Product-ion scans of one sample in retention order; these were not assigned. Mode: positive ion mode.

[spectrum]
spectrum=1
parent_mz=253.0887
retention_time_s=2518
m=59.0649 h=219
m=83.0334 h=50
m=123.0920 h=66
m=138.0634 h=152
m=155.0570 h=48
m=168.9606 h=59
m=174.9253 h=47
m=177.1689 h=50
m=193.0775 h=579
m=194.9938 h=637
m=196.0060 h=164
m=197.1488 h=96
m=207.2498 h=44
m=210.9231 h=543
m=217.1881 h=240
m=235.1245 h=999
m=236.1805 h=203

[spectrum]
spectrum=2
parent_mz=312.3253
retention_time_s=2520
m=95.0575 h=49
m=124.0695 h=43
m=135.1044 h=41
m=137.0324 h=54
m=142.9581 h=43
m=156.0503 h=51
m=162.9957 h=50
m=212.2549 h=64
m=227.0681 h=76
m=228.1924 h=67
m=238.1880 h=292
m=239.2051 h=77
m=252.1208 h=138
m=254.0702 h=65
m=256.3080 h=42
m=270.2552 h=156
m=276.2919 h=111
m=294.2469 h=999
m=295.2301 h=411
m=304.2768 h=45

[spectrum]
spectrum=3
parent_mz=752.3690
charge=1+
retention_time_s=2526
m=184.0735 h=999
m=473.3710 h=68

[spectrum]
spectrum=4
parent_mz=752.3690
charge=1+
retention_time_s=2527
m=162.1051 h=123
m=184.1156 h=927
m=227.2767 h=135
m=258.9684 h=109
m=306.1735 h=146
m=347.1823 h=116
m=361.3840 h=186
m=364.2091 h=326
m=392.3187 h=999
m=457.4093 h=254
m=473.3779 h=473
m=515.4678 h=96
m=546.3699 h=92
m=548.0398 h=190
m=564.3691 h=105
m=567.7467 h=96
m=569.5576 h=99
m=611.6285 h=283
m=628.5731 h=182
m=662.6018 h=148
m=665.5786 h=163
m=667.3654 h=228
m=668.2006 h=103
m=692.2684 h=334
m=692.9005 h=453
m=693.6340 h=237
m=694.6724 h=311
m=696.3106 h=168
m=706.5373 h=103
m=710.3704 h=156
m=716.7372 h=91
m=717.6644 h=182
m=724.2250 h=111
m=734.4360 h=826
m=735.6064 h=920
m=740.6431 h=152

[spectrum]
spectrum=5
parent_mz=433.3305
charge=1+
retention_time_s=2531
m=85.0438 h=532
m=99.0561 h=237
m=127.0592 h=717
m=141.0543 h=851
m=148.9529 h=143
m=275.0885 h=834
m=289.0845 h=999
m=293.1648 h=298
m=307.1914 h=334
m=415.5000 h=40

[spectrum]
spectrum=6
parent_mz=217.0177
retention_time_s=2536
m=101.0886 h=41
m=129.0997 h=59
m=155.0390 h=540
m=157.0428 h=999
m=159.1123 h=41
m=173.1527 h=275
m=175.0978 h=41
m=176.0612 h=84
m=198.2146 h=58
m=199.1447 h=399

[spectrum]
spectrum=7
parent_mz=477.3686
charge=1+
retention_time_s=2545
m=351.2753 h=49
m=392.0806 h=43
m=403.4926 h=59
m=405.2993 h=57
m=417.3746 h=151
m=419.3131 h=73
m=420.4484 h=82
m=431.4281 h=78
m=435.4660 h=66
m=441.5181 h=45
m=459.4026 h=999
m=460.4177 h=328

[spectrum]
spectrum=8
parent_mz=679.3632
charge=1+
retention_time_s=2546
m=184.0680 h=94
m=275.3414 h=48
m=309.2887 h=53
m=373.3596 h=40
m=379.3660 h=51
m=409.4102 h=99
m=443.3691 h=46
m=465.4754 h=44
m=477.5082 h=55
m=493.5191 h=68
m=501.5821 h=74
m=508.6066 h=70
m=516.4943 h=41
m=532.7717 h=41
m=582.1144 h=68
m=585.4943 h=45
m=591.5997 h=106
m=594.0233 h=78
m=595.2377 h=46
m=605.4584 h=76
m=614.5220 h=42
m=617.7440 h=63
m=618.8688 h=43
m=619.5771 h=221
m=621.5754 h=301
m=623.3867 h=104
m=635.4717 h=68
m=636.7330 h=48
m=643.1896 h=49
m=644.0585 h=57
m=644.8107 h=54
m=657.7736 h=93
m=660.7758 h=216
m=661.6016 h=999
m=662.6075 h=386
m=663.2596 h=52

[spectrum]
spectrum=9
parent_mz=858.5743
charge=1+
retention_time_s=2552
m=184.1571 h=285
m=365.3951 h=41
m=470.3756 h=44
m=503.2548 h=83
m=517.5516 h=44
m=571.5278 h=51
m=659.7520 h=321
m=673.6989 h=999
m=686.5886 h=52
m=729.3328 h=54
m=739.6083 h=57
m=757.5046 h=48
m=760.7071 h=62
m=771.5109 h=212
m=772.5883 h=105
m=774.5740 h=120
m=777.4504 h=51
m=791.0330 h=44
m=798.5477 h=144
m=799.6285 h=190
m=800.6642 h=53
m=806.6161 h=47
m=840.7504 h=231
m=841.4743 h=117
m=849.3726 h=50

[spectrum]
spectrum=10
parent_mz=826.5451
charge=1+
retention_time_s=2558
m=112.8606 h=51
m=137.8617 h=58
m=141.1192 h=63
m=181.8644 h=62
m=184.0734 h=999
m=222.0138 h=554
m=222.8061 h=64
m=357.9842 h=59
m=372.3475 h=50
m=397.3024 h=63
m=416.9782 h=53
m=417.8803 h=52
m=546.4044 h=53
m=579.6015 h=68
m=605.5496 h=210
m=627.5349 h=194
m=636.7546 h=64
m=737.5549 h=55
m=750.1856 h=55

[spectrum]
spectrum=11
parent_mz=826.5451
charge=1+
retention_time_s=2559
m=184.1561 h=45
m=221.9890 h=100
m=372.3221 h=48
m=605.7798 h=75
m=606.4993 h=121
m=627.6917 h=999
m=641.6945 h=48
m=725.6944 h=308
m=728.6788 h=61
m=739.7408 h=49
m=741.3696 h=73
m=766.4866 h=54
m=767.6047 h=99
m=770.6622 h=46
m=791.2471 h=44
m=808.7228 h=149

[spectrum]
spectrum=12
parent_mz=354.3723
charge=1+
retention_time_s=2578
m=102.9951 h=999
m=175.1021 h=472
m=268.9784 h=46
m=284.3482 h=59
m=294.3150 h=44
m=318.3660 h=49
m=335.3770 h=64
m=336.3856 h=317
m=337.3687 h=294

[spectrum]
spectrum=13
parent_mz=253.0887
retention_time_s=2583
m=59.0778 h=322
m=123.0009 h=50
m=138.0812 h=97
m=138.9691 h=51
m=143.1722 h=48
m=151.0598 h=174
m=169.0016 h=183
m=177.0417 h=42
m=178.0427 h=109
m=179.0672 h=77
m=189.1121 h=48
m=192.0199 h=49
m=192.9774 h=610
m=194.0098 h=50
m=195.0071 h=750
m=196.1416 h=196
m=207.1316 h=229
m=211.0193 h=675
m=217.1338 h=227
m=235.0851 h=999
m=236.1814 h=86

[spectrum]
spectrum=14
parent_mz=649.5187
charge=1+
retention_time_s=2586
m=185.0911 h=40
m=203.1912 h=73
m=217.0434 h=49
m=269.2935 h=79
m=345.2559 h=47
m=363.2825 h=999
m=455.3557 h=340
m=593.6081 h=49
m=631.5975 h=139
m=632.5340 h=71

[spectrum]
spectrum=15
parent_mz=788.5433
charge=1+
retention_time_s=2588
m=183.9557 h=579
m=435.3875 h=413
m=603.6245 h=999
m=634.6589 h=42
m=647.3925 h=125
m=703.3776 h=61
m=730.6719 h=49
m=770.5840 h=645
m=771.5873 h=110

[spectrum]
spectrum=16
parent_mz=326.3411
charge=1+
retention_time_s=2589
m=88.0489 h=121
m=138.0104 h=51
m=140.0821 h=40
m=171.0567 h=90
m=174.9782 h=75
m=176.1673 h=47
m=183.1853 h=107
m=199.2505 h=70
m=209.1456 h=64
m=222.9218 h=95
m=224.2585 h=47
m=239.2437 h=69
m=241.0298 h=42
m=244.0010 h=73
m=244.9648 h=60
m=251.0445 h=380
m=252.1959 h=44
m=254.1271 h=55
m=262.2325 h=70
m=266.1490 h=259
m=267.2866 h=207
m=271.3354 h=96
m=272.2063 h=67
m=273.3123 h=123
m=280.3276 h=282
m=281.2137 h=149
m=283.3032 h=99
m=284.1720 h=164
m=290.1946 h=99
m=298.3175 h=75
m=303.1015 h=47
m=308.2800 h=999
m=309.3201 h=257

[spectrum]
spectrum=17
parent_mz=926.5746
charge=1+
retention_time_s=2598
m=286.9259 h=999
m=599.4287 h=46
m=663.5069 h=125
m=671.3184 h=86
m=841.5774 h=114
m=866.6243 h=57
m=909.7577 h=51

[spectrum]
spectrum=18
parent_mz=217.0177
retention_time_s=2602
m=111.0364 h=90
m=129.0703 h=121
m=155.1163 h=373
m=157.0784 h=999
m=157.8867 h=84
m=173.0458 h=443
m=175.0777 h=95
m=175.9919 h=137
m=199.1619 h=636

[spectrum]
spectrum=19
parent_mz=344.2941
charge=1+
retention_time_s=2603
m=105.0245 h=90
m=106.1083 h=97
m=114.0912 h=88
m=138.0897 h=67
m=206.9698 h=52
m=222.1153 h=51
m=226.0897 h=66
m=240.1526 h=263
m=250.2567 h=69
m=255.2409 h=146
m=256.1750 h=137
m=259.1464 h=151
m=267.0891 h=118
m=283.3097 h=166
m=284.1507 h=84
m=285.0891 h=57
m=286.1069 h=94
m=301.1025 h=54
m=308.2853 h=57
m=323.3115 h=146
m=325.7127 h=150
m=326.3427 h=594
m=327.2630 h=999
m=328.2647 h=97
m=329.3686 h=717
m=330.2826 h=197
m=334.9144 h=51
m=336.2069 h=129

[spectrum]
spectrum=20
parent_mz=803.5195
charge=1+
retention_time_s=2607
m=95.0854 h=43
m=129.0542 h=46
m=155.0107 h=70
m=184.0735 h=623
m=185.0764 h=46
m=269.2257 h=50
m=293.2270 h=134
m=311.2371 h=265
m=339.2897 h=999
m=385.2741 h=204
m=465.2350 h=42

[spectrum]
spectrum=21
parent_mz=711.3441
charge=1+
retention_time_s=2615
m=154.9407 h=52
m=265.3109 h=48
m=303.3710 h=41
m=475.4236 h=52
m=575.6117 h=158
m=693.0626 h=62
m=694.3527 h=999

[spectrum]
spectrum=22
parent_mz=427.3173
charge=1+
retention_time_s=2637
m=110.9749 h=68
m=129.0242 h=282
m=185.1204 h=142
m=203.1065 h=46
m=217.1241 h=61
m=259.3255 h=41
m=269.1481 h=769
m=287.2315 h=132
m=297.2311 h=73
m=301.2124 h=59
m=315.2855 h=156
m=339.3771 h=42
m=355.4017 h=71
m=365.1577 h=47
m=367.2617 h=76
m=369.3390 h=51
m=371.4271 h=51
m=384.4063 h=78
m=409.3114 h=999
m=410.3553 h=99

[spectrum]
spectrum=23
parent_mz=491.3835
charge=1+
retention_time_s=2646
m=154.9400 h=697
m=270.2636 h=44
m=361.2744 h=47
m=393.4433 h=45
m=417.3726 h=45
m=431.3530 h=184
m=432.8629 h=140
m=447.3179 h=42
m=449.3554 h=93
m=455.4535 h=49
m=473.3961 h=999
m=474.3688 h=156

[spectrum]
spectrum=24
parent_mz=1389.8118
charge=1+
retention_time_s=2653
m=509.3268 h=370
m=518.5815 h=153
m=532.3843 h=193
m=571.9492 h=466
m=655.7539 h=396
m=662.0305 h=128
m=722.3380 h=338
m=744.6723 h=375
m=769.6740 h=310
m=774.4086 h=220
m=862.9142 h=303
m=866.5863 h=102
m=925.5055 h=152
m=950.0861 h=321
m=992.7898 h=524
m=1018.5138 h=109
m=1135.8270 h=365
m=1210.4133 h=444
m=1261.1122 h=299
m=1302.9652 h=457
m=1303.6897 h=235
m=1305.0435 h=517
m=1307.8138 h=201
m=1315.7096 h=370
m=1321.9435 h=140
m=1328.5404 h=216
m=1329.3086 h=290
m=1331.5889 h=223
m=1336.4069 h=249
m=1339.9377 h=180
m=1347.1793 h=355
m=1353.4608 h=315
m=1358.9323 h=298
m=1361.7567 h=999
m=1372.0895 h=378
m=1373.1494 h=350

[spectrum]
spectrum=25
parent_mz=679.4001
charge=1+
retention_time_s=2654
m=184.0735 h=999
m=185.0773 h=346
m=186.0779 h=255
m=187.0795 h=41
m=537.1225 h=45
m=621.3483 h=649

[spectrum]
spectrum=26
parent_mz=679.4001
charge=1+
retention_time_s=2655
m=183.9448 h=147
m=185.0486 h=55
m=340.3180 h=76
m=619.5278 h=73
m=621.3641 h=999
m=623.5833 h=67
m=660.6313 h=80
m=661.5356 h=156
m=662.5205 h=83

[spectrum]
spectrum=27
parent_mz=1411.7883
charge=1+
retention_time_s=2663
m=550.1763 h=55
m=696.2646 h=314
m=697.3914 h=61
m=900.7034 h=272
m=901.7571 h=62
m=1046.7224 h=60
m=1249.8013 h=89
m=1265.7819 h=999
m=1266.8702 h=536

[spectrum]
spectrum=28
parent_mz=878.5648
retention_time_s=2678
m=286.9639 h=999
m=470.4611 h=41
m=577.7260 h=79
m=579.6169 h=79
m=601.5620 h=69
m=605.5909 h=113
m=623.4963 h=67
m=637.6361 h=49
m=679.5977 h=47
m=757.3996 h=58
m=759.3399 h=51
m=766.8266 h=40
m=791.5794 h=65
m=793.7092 h=54
m=818.7281 h=75
m=819.7631 h=140
m=820.6269 h=70
m=860.6560 h=295
m=861.7570 h=118

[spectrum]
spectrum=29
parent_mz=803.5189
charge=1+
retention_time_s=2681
m=184.0544 h=126
m=198.8705 h=87
m=269.3230 h=41
m=293.1721 h=125
m=311.2941 h=177
m=339.3086 h=811
m=340.3669 h=56
m=385.3241 h=553
m=386.2831 h=45
m=465.1680 h=73
m=475.3052 h=197
m=503.3690 h=41
m=603.7710 h=74
m=604.6793 h=63
m=649.7037 h=55
m=717.7388 h=42
m=729.6464 h=58
m=743.5661 h=65
m=760.4969 h=41
m=784.9711 h=48
m=785.6235 h=999
m=786.9108 h=73

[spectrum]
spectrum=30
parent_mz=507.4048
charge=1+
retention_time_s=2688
m=223.0466 h=45
m=225.0786 h=49
m=243.1075 h=43
m=252.2014 h=112
m=253.1474 h=60
m=329.3076 h=43
m=433.4698 h=60
m=447.4009 h=161
m=448.4529 h=42
m=449.4173 h=70
m=451.4097 h=48
m=461.4999 h=54
m=471.5313 h=121
m=477.5532 h=49
m=488.4881 h=86
m=489.4926 h=999
m=490.4415 h=231
m=498.1953 h=62
m=498.8547 h=51

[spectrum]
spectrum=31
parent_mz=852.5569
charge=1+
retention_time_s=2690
m=184.1230 h=999
m=287.0932 h=124
m=327.1783 h=58
m=406.4898 h=212
m=416.3333 h=71
m=445.3322 h=59
m=462.1718 h=62
m=528.5834 h=87
m=551.5745 h=102
m=619.7360 h=60
m=631.9009 h=86
m=634.5461 h=146
m=635.4502 h=137
m=653.7432 h=318
m=654.4209 h=52
m=667.5959 h=57
m=669.7067 h=83
m=693.9234 h=136
m=732.8538 h=74
m=736.9441 h=100
m=747.8470 h=79
m=751.7782 h=129
m=754.6444 h=54
m=765.6379 h=873
m=766.7070 h=94
m=767.6015 h=108
m=789.6304 h=82
m=790.8859 h=79
m=792.7441 h=133
m=793.6614 h=207
m=794.7956 h=92
m=799.7642 h=55
m=809.8542 h=186
m=817.8403 h=68
m=831.3312 h=57
m=834.8426 h=482

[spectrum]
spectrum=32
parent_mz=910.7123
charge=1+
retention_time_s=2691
m=293.3191 h=92
m=340.2450 h=56
m=342.0954 h=84
m=367.1681 h=53
m=461.4539 h=61
m=505.2725 h=66
m=575.7795 h=83
m=601.5283 h=56
m=602.6154 h=65
m=627.6549 h=75
m=628.6141 h=141
m=630.5311 h=83
m=631.3714 h=58
m=649.6109 h=174
m=650.6414 h=999
m=651.7538 h=89
m=687.5601 h=57
m=697.8531 h=81
m=700.7182 h=100
m=711.8379 h=104
m=748.4244 h=127
m=791.7388 h=252
m=792.6222 h=65
m=811.0723 h=139
m=812.7031 h=99
m=813.9460 h=153
m=816.9956 h=86
m=819.8690 h=96
m=823.6248 h=173
m=826.6499 h=124
m=850.6381 h=133
m=851.7374 h=97
m=853.4626 h=100
m=874.7034 h=151
m=892.7506 h=267
m=893.8311 h=112

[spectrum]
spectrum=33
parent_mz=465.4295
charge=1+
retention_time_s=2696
m=357.3348 h=55
m=375.3767 h=507
m=393.3770 h=999
m=411.3622 h=236
m=447.4261 h=68

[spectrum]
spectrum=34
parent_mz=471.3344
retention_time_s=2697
m=329.2144 h=458
m=330.2074 h=999
m=331.2764 h=182
m=453.4235 h=133

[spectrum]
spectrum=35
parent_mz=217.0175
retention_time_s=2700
m=111.0517 h=47
m=135.1333 h=46
m=147.1893 h=52
m=155.0703 h=389
m=157.1238 h=999
m=158.0097 h=77
m=173.1304 h=360
m=175.2093 h=65
m=176.1529 h=77
m=199.1550 h=308

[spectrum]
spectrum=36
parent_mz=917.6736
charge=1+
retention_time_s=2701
m=143.1756 h=63
m=230.2858 h=66
m=304.7573 h=65
m=316.1061 h=52
m=330.1748 h=64
m=331.0428 h=64
m=365.9867 h=61
m=438.1747 h=64
m=469.3296 h=572
m=470.3322 h=999
m=471.3354 h=495
m=676.8748 h=59
m=775.9939 h=63

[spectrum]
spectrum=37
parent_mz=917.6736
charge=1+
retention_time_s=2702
m=469.3738 h=667
m=470.3688 h=999
m=471.3801 h=599

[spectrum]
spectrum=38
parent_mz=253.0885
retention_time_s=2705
m=58.9769 h=403
m=125.0919 h=72
m=137.1284 h=86
m=138.0496 h=46
m=147.0017 h=71
m=151.0805 h=74
m=157.1990 h=44
m=169.0393 h=56
m=177.9455 h=58
m=192.0675 h=57
m=193.0337 h=305
m=195.0380 h=999
m=196.1857 h=240
m=207.2032 h=111
m=209.1471 h=74
m=210.9808 h=524
m=221.1734 h=63
m=235.1534 h=895
m=236.2482 h=155

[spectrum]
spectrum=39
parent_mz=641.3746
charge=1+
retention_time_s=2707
m=194.9814 h=56
m=267.3088 h=50
m=327.3662 h=47
m=433.3666 h=47
m=469.2913 h=65
m=517.6115 h=999
m=567.6335 h=45
m=581.5665 h=44
m=583.4966 h=125
m=589.6771 h=44
m=606.5825 h=41
m=623.5289 h=404
m=624.6064 h=328

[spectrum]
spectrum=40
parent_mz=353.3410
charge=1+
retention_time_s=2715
m=95.0854 h=205
m=97.1011 h=145
m=103.0752 h=45
m=109.1012 h=175
m=111.1168 h=100
m=123.1170 h=101
m=125.0962 h=43
m=135.1172 h=43
m=137.1326 h=62
m=139.1121 h=41
m=149.1327 h=48
m=281.2840 h=97
m=299.2947 h=999
m=353.3387 h=666

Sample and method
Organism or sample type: Homo sapiens
MS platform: LTQ Orbitrap Velos
Preparation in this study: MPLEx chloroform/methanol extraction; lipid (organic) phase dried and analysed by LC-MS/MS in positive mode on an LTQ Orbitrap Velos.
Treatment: MERS-CoV delta35 mutant infection
Time: 24 hours
Material: Calu-3 2B4 cells
Method: lipidomics, positive mode
Data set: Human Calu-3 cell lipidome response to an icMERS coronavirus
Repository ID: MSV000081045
